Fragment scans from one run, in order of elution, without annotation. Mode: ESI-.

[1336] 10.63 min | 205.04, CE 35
110.97;12,
172.89;100

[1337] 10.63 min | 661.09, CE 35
422.87;9,
454.88;100,
599.37;22,
600.37;9,
601.38;3

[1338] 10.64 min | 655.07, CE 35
384.73;8,
416.90;21,
448.82;100

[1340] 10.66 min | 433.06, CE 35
226.90;3,
368.89;18,
369.92;2,
400.90;100,
401.89;14

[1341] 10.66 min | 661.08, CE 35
422.90;10,
454.87;100,
599.30;26,
600.28;11,
601.33;4

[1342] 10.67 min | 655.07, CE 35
384.77;9,
416.86;21,
448.80;100

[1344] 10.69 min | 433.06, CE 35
204.98;3,
226.93;3,
368.90;17,
369.85;2,
400.91;100,
402.00;12

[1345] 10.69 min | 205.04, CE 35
111.00;19,
172.87;100,
173.97;2

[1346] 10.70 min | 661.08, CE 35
422.89;8,
454.84;100,
599.26;34,
600.28;11,
601.34;4,
628.86;2

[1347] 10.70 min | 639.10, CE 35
205.19;3,
283.03;6,
368.99;20,
394.97;3,
400.75;37,
416.88;6,
425.79;4,
431.44;3,
432.14;16,
433.00;100,
455.01;3,
476.94;4,
479.74;3,
525.25;5,
550.36;3,
550.97;4,
559.44;3,
560.84;8,
562.87;7,
579.73;4,
581.20;3,
591.75;78,
592.38;6,
593.42;16,
606.17;17,
606.95;7,
608.08;4,
619.86;7

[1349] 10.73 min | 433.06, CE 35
205.08;7,
226.95;3,
368.88;12,
400.87;100,
401.97;11

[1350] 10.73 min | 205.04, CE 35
110.92;29,
142.95;2,
172.89;100,
173.98;4

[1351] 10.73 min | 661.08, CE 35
423.00;7,
454.83;100,
599.23;49,
600.33;20,
601.40;6,
628.68;3

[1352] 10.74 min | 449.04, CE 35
172.91;3,
204.96;23,
384.81;12,
414.84;3,
416.76;100,
417.79;8

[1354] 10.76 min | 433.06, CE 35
172.87;3,
205.08;22,
226.96;3,
368.93;7,
400.82;100,
401.94;11

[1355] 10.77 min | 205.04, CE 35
110.98;48,
111.88;3,
142.95;4,
172.91;100,
173.96;5

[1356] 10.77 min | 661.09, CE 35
423.00;5,
432.93;3,
454.89;100,
599.31;62,
600.35;23,
601.35;10,
628.74;2

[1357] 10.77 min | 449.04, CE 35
173.02;7,
204.95;58,
206.08;4,
298.92;3,
330.77;6,
384.80;9,
402.05;4,
414.84;3,
416.04;9,
416.79;100,
417.93;10

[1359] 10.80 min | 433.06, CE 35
172.98;8,
204.95;54,
206.03;3,
226.98;4,
368.96;6,
400.86;100,
401.98;10,
414.79;3

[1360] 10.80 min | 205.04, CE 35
110.87;74,
111.99;3,
143.03;6,
172.88;100,
173.87;5

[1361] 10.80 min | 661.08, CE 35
423.02;4,
433.04;6,
454.91;100,
455.99;3,
599.30;71,
600.32;21,
601.25;8,
614.04;2,
628.78;3

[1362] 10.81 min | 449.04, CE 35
172.99;11,
204.98;100,
206.07;8,
212.94;4,
298.94;4,
330.89;14,
384.83;5,
401.99;4,
416.74;84,
417.89;9

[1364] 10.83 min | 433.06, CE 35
172.97;9,
204.98;100,
205.98;8,
226.99;4,
400.90;85,
402.00;10,
414.87;5

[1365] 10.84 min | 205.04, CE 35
110.95;97,
111.99;5,
142.97;9,
172.88;100,
173.96;6

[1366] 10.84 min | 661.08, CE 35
423.00;3,
433.03;9,
454.84;100,
455.93;4,
599.31;59,
600.25;20,
601.42;5

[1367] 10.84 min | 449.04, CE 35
172.97;7,
204.98;100,
206.07;9,
212.82;5,
298.94;3,
330.85;16,
390.87;3,
401.98;3,
414.69;2,
416.72;41,
417.88;3

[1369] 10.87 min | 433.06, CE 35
172.89;7,
204.97;100,
205.91;6,
226.99;3,
370.83;2,
400.89;51,
401.98;6,
414.95;4

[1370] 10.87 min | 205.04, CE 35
110.90;100,
111.95;5,
130.85;2,
142.93;8,
172.91;86,
173.99;6

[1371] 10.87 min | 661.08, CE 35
422.94;3,
432.93;12,
454.93;100,
455.94;4,
599.28;53,
600.25;19,
601.36;7,
613.92;2

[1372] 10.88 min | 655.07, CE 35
212.86;16,
298.91;4,
330.96;24,
331.97;4,
416.80;8,
448.82;100,
449.80;11

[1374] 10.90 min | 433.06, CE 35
172.97;7,
204.94;100,
206.03;6,
226.95;2,
400.90;43,
401.97;4,
414.94;5

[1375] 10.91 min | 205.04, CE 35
86.93;2,
110.93;100,
111.99;6,
142.90;10,
172.90;73,
173.96;4

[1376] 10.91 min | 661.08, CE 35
432.92;11,
454.90;100,
455.90;4,
599.30;58,
600.29;22,
601.37;6

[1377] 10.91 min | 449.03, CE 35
172.92;5,
204.92;100,
205.96;8,
212.87;5,
256.65;2,
330.85;16,
401.87;3,
416.82;20

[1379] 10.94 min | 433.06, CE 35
172.88;5,
204.95;100,
205.96;7,
227.03;2,
370.76;2,
400.87;36,
402.05;4,
414.96;5

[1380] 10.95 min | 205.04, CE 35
110.96;100,
111.95;5,
142.95;9,
172.86;63,
174.00;4

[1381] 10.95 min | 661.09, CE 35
432.90;12,
454.86;100,
455.97;3,
599.27;100,
600.31;33,
601.34;14,
613.90;5

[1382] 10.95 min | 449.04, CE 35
172.95;5,
204.94;100,
205.89;7,
212.96;4,
330.79;14,
390.92;3,
401.95;5,
416.00;2,
416.84;22,
417.92;2

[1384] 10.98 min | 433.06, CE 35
172.98;7,
204.96;100,
205.93;8,
226.93;2,
347.79;4,
400.84;54,
401.95;7,
414.89;6

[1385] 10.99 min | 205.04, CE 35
110.90;100,
112.00;5,
131.00;2,
142.94;11,
172.85;71,
173.92;3

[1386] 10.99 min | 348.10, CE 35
206.97;97,
208.04;6,
228.94;2,
290.93;19,
303.99;100,
305.10;7

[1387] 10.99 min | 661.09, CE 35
432.91;3,
454.88;35,
599.33;100,
600.29;30,
601.23;13,
602.29;2,
613.70;4

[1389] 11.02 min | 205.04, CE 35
87.01;2,
110.88;100,
111.90;5,
143.07;9,
172.82;72,
173.95;5

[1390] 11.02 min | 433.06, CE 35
172.90;5,
191.06;2,
204.97;100,
205.99;5,
207.06;2,
227.09;4,
304.12;2,
347.79;9,
348.84;7,
368.96;2,
389.43;3,
400.83;61,
401.90;5,
414.81;4

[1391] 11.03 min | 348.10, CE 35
207.01;98,
208.07;5,
228.98;3,
290.82;24,
303.99;100,
305.05;7

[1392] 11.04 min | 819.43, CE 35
258.84;13,
349.88;7,
397.03;8,
414.18;6,
468.95;12,
469.82;10,
470.94;7,
499.93;5,
511.14;7,
525.79;7,
527.07;16,
531.38;7,
598.02;100,
599.14;46,
600.96;7,
613.08;21,
630.10;7,
658.22;8,
679.11;5,
695.02;8,
720.89;15,
736.92;5,
737.54;12,
750.88;17,
772.38;5,
782.94;8,
787.20;20,
800.83;14

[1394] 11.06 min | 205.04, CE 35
87.03;2,
110.92;100,
112.06;4,
142.90;9,
172.84;68,
173.92;4

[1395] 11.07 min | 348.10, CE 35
206.98;91,
208.04;5,
278.91;3,
290.85;24,
303.97;100,
305.03;7

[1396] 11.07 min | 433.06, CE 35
173.05;8,
191.12;8,
205.01;85,
206.05;9,
206.97;4,
227.04;3,
304.03;15,
305.17;3,
315.03;2,
334.84;3,
347.82;37,
348.80;17,
349.98;4,
364.74;5,
365.98;3,
370.96;3,
385.69;2,
386.81;6,
388.24;5,
389.32;5,
400.86;100,
402.00;13,
413.74;3,
414.83;8

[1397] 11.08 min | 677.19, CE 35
323.15;3,
352.96;7,
454.75;2,
470.97;5,
515.04;100,
516.15;15,
557.15;2,
592.02;2,
608.04;3,
630.74;2

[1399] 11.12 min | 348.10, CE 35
206.99;93,
208.06;6,
278.79;2,
290.83;24,
304.02;100,
305.07;7

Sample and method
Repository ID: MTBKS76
